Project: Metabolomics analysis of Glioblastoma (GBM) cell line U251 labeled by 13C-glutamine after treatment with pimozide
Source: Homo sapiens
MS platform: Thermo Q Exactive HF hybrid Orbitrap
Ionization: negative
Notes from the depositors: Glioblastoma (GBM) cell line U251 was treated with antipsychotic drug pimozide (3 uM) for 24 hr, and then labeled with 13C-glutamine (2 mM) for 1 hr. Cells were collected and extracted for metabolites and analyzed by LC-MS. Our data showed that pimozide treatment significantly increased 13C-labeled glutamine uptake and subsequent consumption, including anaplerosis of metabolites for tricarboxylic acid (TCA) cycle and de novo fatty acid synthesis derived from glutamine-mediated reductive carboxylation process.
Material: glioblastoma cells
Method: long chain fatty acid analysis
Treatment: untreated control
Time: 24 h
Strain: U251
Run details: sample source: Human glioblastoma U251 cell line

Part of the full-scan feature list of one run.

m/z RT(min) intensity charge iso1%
432.334 13.69 3.5e6 - -
425.304 13.69 2.8e6 1 25
435.333 13.69 3.4e7 1 26
321.205 13.69 5.8e5 1 19
452.323 13.69 4.8e5 - -
405.323 13.73 5.2e5 - -
299.259 13.73 5.4e5 1 22
389.291 13.73 1.3e7 1 24
565.397 13.73 5.5e5 1 36
375.276 13.73 1.2e7 1 23
365.247 13.73 1.3e6 1 22
372.276 13.73 8.9e5 - -
551.380 13.73 6.7e5 1 32
321.244 13.74 5.1e5 1 25
583.495 13.74 5.5e5 - -
381.232 13.76 2.2e6 - -
241.218 13.78 3.3e6 1 17
382.235 13.78 4.5e5 - -
447.333 13.81 2.3e6 - -
433.318 13.81 3.4e6 1 26
425.291 13.81 6.2e5 1 26
439.307 13.81 4.4e5 1 30
580.340 13.82 4.9e5 1 36
253.217 13.86 1.6e7 1 18
641.538 13.88 4.6e5 1 41
430.318 13.88 6.3e5 1 25
423.288 13.88 5.0e5 1 24
433.318 13.89 6.8e6 1 26
447.333 13.89 4.6e6 1 27
363.222 13.92 8.8e5 - -
395.244 13.92 4.6e5 1 23
269.212 13.93 4.5e5 1 18
299.259 13.95 2.1e6 1 20
697.359 13.96 5.1e5 1 38
582.415 13.98 4.4e5 1 34
241.218 13.98 1.0e7 1 17
255.233 14.01 7.3e5 1 19
401.291 14.02 4.4e6 1 25
415.307 14.02 3.2e6 1 27
297.244 14.02 1.4e6 - -
277.217 14.02 5.2e5 1 22
425.291 14.03 5.6e5 1 26
390.269 14.06 1.4e6 - -
492.346 14.07 2.7e6 1 29
327.233 14.08 1.6e7 1 23
580.399 14.10 1.2e6 1 33
594.415 14.10 6.1e5 1 33
461.349 14.12 5.7e6 1 28
475.364 14.12 4.0e6 1 29
458.350 14.12 6.1e5 1 28
253.217 14.12 3.1e6 1 17
425.258 14.13 1.2e6 - -
653.302 14.14 6.8e5 1 40
372.312 14.17 7.3e5 1 21
425.291 14.18 2.4e6 1 27
439.307 14.18 1.8e6 1 26
304.236 14.19 6.1e6 1 13
371.221 14.19 7.3e5 1 24
385.236 14.19 4.9e5 1 26
303.233 14.19 2.8e7 - -
659.527 14.20 1.0e6 1 46
415.307 14.22 1.4e7 1 25
391.262 14.22 1.6e6 1 26
398.292 14.22 1.4e6 1 24
401.291 14.22 1.7e7 1 24
279.233 14.22 6.4e6 1 20
635.527 14.22 5.7e5 1 50
321.211 14.25 4.9e6 - -
322.214 14.26 8.8e5 - -
459.333 14.30 6.6e5 1 30
349.275 14.33 6.4e5 1 25
469.284 14.33 5.0e5 1 26
351.222 14.36 1.2e6 1 19
340.286 14.36 5.3e5 1 21
291.233 14.38 6.6e5 1 22
509.433 14.38 5.3e5 1 34
451.307 14.40 1.5e6 1 29
465.323 14.40 1.1e6 1 28
325.275 14.40 1.1e6 1 23
457.317 14.41 7.0e5 1 28
415.307 14.43 4.5e5 1 26
325.239 14.43 8.6e5 1 21
401.291 14.43 5.1e5 1 25
559.474 14.43 7.7e5 1 40
279.233 14.43 3.8e7 1 20
347.221 14.44 1.0e6 1 21
361.236 14.44 7.5e5 1 23
379.159 14.44 4.9e5 1 31
417.211 14.45 1.4e6 1 26
267.233 14.46 4.1e6 1 19
513.310 14.46 6.9e5 1 28
367.231 14.46 5.3e5 1 22
361.296 14.47 5.2e5 1 23
375.312 14.47 1.1e6 1 23
449.349 14.47 4.4e5 1 28
671.418 14.48 4.7e5 1 44
329.249 14.50 8.2e6 1 24
299.260 14.50 1.7e6 1 21
427.323 14.52 7.9e5 - -
429.329 14.52 4.4e5 - -
593.407 14.56 5.0e5 1 39
305.249 14.57 1.3e6 1 23
279.233 14.58 4.4e6 1 20
433.334 14.58 8.0e5 1 31
373.297 14.58 4.4e5 1 23
784.997 14.64 4.7e6 1 20
267.233 14.64 1.3e6 1 18
799.012 14.64 1.2e6 - -
242.176 14.66 7.0e5 1 15
223.029 14.67 9.8e5 - -
240.060 14.68 7.8e5 - -
239.060 14.68 4.2e6 - -
507.122 14.68 5.5e5 1 42
373.296 14.71 5.3e6 1 23
359.281 14.71 4.1e6 1 23
569.516 14.73 4.3e6 1 39
349.252 14.73 1.3e6 1 20
439.197 14.73 5.5e5 1 33
427.306 14.74 5.3e5 1 30
416.285 14.75 5.0e5 - -
637.543 14.75 7.1e5 1 44
353.217 14.75 6.0e5 - -
441.323 14.76 7.2e5 - -
255.233 14.76 2.8e8 1 17
305.249 14.76 5.1e6 1 23
417.211 14.76 1.2e6 1 28
673.580 14.76 8.6e5 1 52
338.240 14.76 8.4e5 - -
595.398 14.76 6.6e5 - -
259.246 14.76 6.4e5 - -
325.184 14.77 4.6e5 - -
511.473 14.77 2.7e7 1 35
301.239 14.77 8.6e6 1 19
323.221 14.77 2.5e6 1 18
356.160 14.77 1.7e6 - -
337.236 14.78 4.1e6 - -
594.396 14.78 1.3e6 - -
186.114 14.78 4.7e5 - -
533.455 14.78 1.7e6 1 33
585.365 14.78 5.6e5 1 39
355.158 14.78 6.2e6 - -
395.248 14.78 1.6e6 1 25
329.249 14.88 7.3e6 1 24
653.303 14.89 3.1e6 1 35
401.328 14.89 1.7e6 - -
387.312 14.89 9.0e5 - -
242.177 14.90 1.9e6 1 14
691.401 14.91 5.6e5 1 47
313.239 14.91 9.2e5 1 21
655.423 14.91 2.2e6 1 43
293.249 14.97 4.6e5 1 22
341.270 15.00 7.7e5 1 22
403.307 15.06 1.4e6 1 25
417.323 15.06 9.6e5 1 25
355.265 15.08 1.8e6 1 26
373.237 15.09 1.0e6 1 22
387.252 15.09 6.6e5 1 23
305.249 15.09 3.7e7 1 22
611.506 15.09 7.0e5 1 45
399.312 15.11 2.2e6 - -
385.296 15.12 2.2e6 1 25
400.316 15.12 5.9e5 - -
621.548 15.13 8.5e5 1 43
411.348 15.13 6.1e5 1 29
365.253 15.14 6.9e5 1 22
293.249 15.16 6.1e5 1 19
381.174 15.18 2.4e6 - -
281.249 15.18 1.5e8 - -
328.258 15.18 1.3e6 - -
285.262 15.18 8.5e5 - -
364.255 15.18 5.4e5 - -
324.255 15.19 4.6e5 - -
382.177 15.19 7.6e5 1 28
282.251 15.19 2.8e7 1 18
563.505 15.19 1.1e7 1 38
327.254 15.19 6.0e6 - -
363.252 15.19 2.3e6 - -
349.237 15.19 1.9e6 - -
585.487 15.19 1.3e6 1 42
699.617 15.21 2.4e6 1 46
453.335 15.21 9.7e5 1 30
477.380 15.22 3.4e6 1 30
460.365 15.22 7.6e5 1 30
463.364 15.22 4.7e6 1 29
639.559 15.25 9.8e5 1 46
400.307 15.26 6.6e5 1 22
417.323 15.26 5.0e6 - -
404.310 15.26 1.4e6 1 19
393.278 15.26 6.6e5 - -
403.307 15.27 5.9e6 - -
418.326 15.27 1.3e6 - -
691.506 15.28 8.2e5 1 44
689.575 15.28 4.5e5 1 51
333.271 15.29 8.7e5 1 12
331.265 15.30 2.4e7 1 24
453.323 15.30 1.3e6 1 29
467.338 15.30 8.0e5 1 31
439.274 15.30 7.1e5 1 24
399.252 15.30 5.7e5 1 25
269.249 15.32 3.7e6 1 18
461.349 15.38 4.5e5 1 30
381.338 15.40 9.0e5 1 27
396.349 15.40 1.6e6 1 26
499.364 15.44 7.6e5 1 30
695.315 15.47 6.8e6 1 39
681.299 15.47 1.2e7 1 38
678.300 15.47 1.0e6 1 36
319.265 15.49 2.1e6 1 23
698.286 15.49 5.9e5 1 40
270.252 15.49 1.7e6 1 14
269.249 15.50 9.3e6 - -
315.255 15.50 4.4e5 1 22
429.339 15.58 1.7e6 1 36
717.522 15.61 1.9e6 1 44
731.537 15.61 9.2e5 1 43
307.265 15.66 1.1e7 1 22
331.265 15.73 2.5e6 1 24
295.265 15.82 1.8e6 1 21
357.280 15.82 4.8e6 1 27
307.265 15.84 3.1e6 1 23
473.283 15.85 5.6e6 1 31
705.522 15.88 7.7e5 1 41
763.565 15.88 5.8e5 1 43
403.344 15.99 5.7e5 1 26
283.264 15.99 1.5e6 1 20
333.280 15.99 1.4e6 1 24
297.280 15.99 5.6e5 1 21
379.285 16.13 7.6e5 1 27
401.268 16.13 6.4e5 1 26
667.568 16.13 5.5e5 1 50
333.280 16.13 3.0e7 1 24
415.283 16.13 4.8e5 - -
401.327 16.15 1.3e6 1 25
387.312 16.15 1.1e6 1 24
617.553 16.15 8.6e5 1 39
377.283 16.16 9.1e5 1 25
625.579 16.16 1.8e6 1 41
283.264 16.18 1.6e8 1 19
567.536 16.18 1.7e7 1 38
329.270 16.18 8.1e6 1 21
383.190 16.18 6.7e6 1 30
351.252 16.18 1.9e6 - -
473.282 16.18 1.8e6 1 34
319.241 16.18 6.1e5 - -
590.522 16.18 4.8e5 - -
409.263 16.18 5.3e5 - -
391.253 16.19 8.4e5 1 29
365.268 16.19 2.5e6 1 22
589.518 16.19 1.1e6 - -
326.271 16.19 7.4e5 - -
650.459 16.19 5.9e5 1 51
321.280 16.20 6.5e5 1 25
655.443 16.23 4.6e5 1 41
452.412 16.25 5.5e5 1 30
438.396 16.26 4.6e5 1 32
481.332 16.27 5.3e5 1 34
341.270 16.28 7.1e5 1 22
369.302 16.33 1.0e6 1 24
355.286 16.46 8.1e5 1 24
309.280 16.46 1.4e7 1 22
719.537 16.47 7.0e6 1 44
733.552 16.47 3.3e6 1 43
669.460 16.55 1.0e6 1 41
239.060 16.55 8.2e5 - -
349.242 16.61 7.1e5 - -
359.296 16.61 2.9e6 1 26
794.558 16.72 5.3e5 1 43
721.552 16.75 6.6e5 - -
745.552 16.76 5.7e6 1 44
759.569 16.76 2.6e6 - -
760.573 16.77 1.2e6 - -
383.317 16.79 6.7e5 1 24
335.296 16.80 2.3e6 1 24
385.312 16.80 9.1e5 1 29
297.280 16.82 9.2e5 1 21
335.296 16.89 1.9e6 1 24
369.302 16.98 5.5e5 1 25
466.427 16.98 9.0e5 1 32
733.553 17.03 2.1e6 1 42
747.568 17.03 9.7e5 1 43
423.385 17.09 5.7e5 1 30
745.553 17.14 6.7e5 1 36
361.312 17.15 1.4e6 1 27
480.443 17.36 2.3e6 1 32
747.569 17.36 4.6e5 1 46
311.296 17.42 3.5e6 1 21
722.501 17.43 2.9e6 1 42
736.516 17.43 1.2e6 - -
737.519 17.44 5.2e5 1 36
746.500 17.50 1.1e6 1 41
397.333 17.50 8.7e5 1 26
760.517 17.50 5.4e5 1 43
387.328 17.52 1.5e6 1 29
747.568 17.58 4.6e6 1 46
761.585 17.58 2.0e6 1 47
337.312 17.61 3.2e6 1 24
748.517 17.71 2.3e6 1 44
762.532 17.71 9.8e5 1 45
494.459 17.74 2.4e6 1 35
772.517 17.74 9.5e5 1 44
749.586 17.81 1.0e6 1 45
363.327 17.89 1.1e6 1 26
686.480 17.98 1.7e6 1 42
760.494 17.98 1.6e6 1 47
325.312 17.98 1.2e6 1 23
255.233 17.98 8.8e5 1 18
710.480 17.98 8.4e5 1 46
760.560 17.98 7.7e5 1 44
393.299 17.98 4.6e5 1 23
186.114 17.99 5.5e5 - -
283.265 18.00 1.1e6 1 20
552.464 18.03 1.8e6 1 35
566.480 18.03 4.9e5 1 41
774.533 18.11 2.2e6 1 46
788.548 18.11 9.4e5 1 48
313.079 18.12 5.3e5 1 26
750.533 18.41 1.6e6 1 45
764.548 18.41 7.2e5 1 45
774.532 18.45 6.1e5 1 47
339.327 18.49 1.3e6 1 24
365.343 18.60 2.3e6 1 26
776.548 18.70 9.7e5 1 46
790.564 18.70 5.0e5 1 48
554.480 18.74 4.8e5 1 38
489.278 18.79 1.4e6 1 32
746.515 19.01 9.8e5 1 49
764.527 19.08 8.4e5 1 49
722.516 19.25 1.1e6 1 46
367.359 19.41 6.6e5 1 26
748.533 19.45 6.0e5 1 48
766.543 19.71 9.6e5 1 48
742.542 19.72 1.3e6 1 48
581.527 19.75 7.0e5 1 39
595.543 19.76 4.5e5 1 42
609.560 20.46 1.9e6 1 42
623.575 20.46 1.2e6 1 43
606.559 20.46 4.5e5 1 43
745.504 20.94 5.0e5 - -
795.521 20.94 4.8e5 1 48
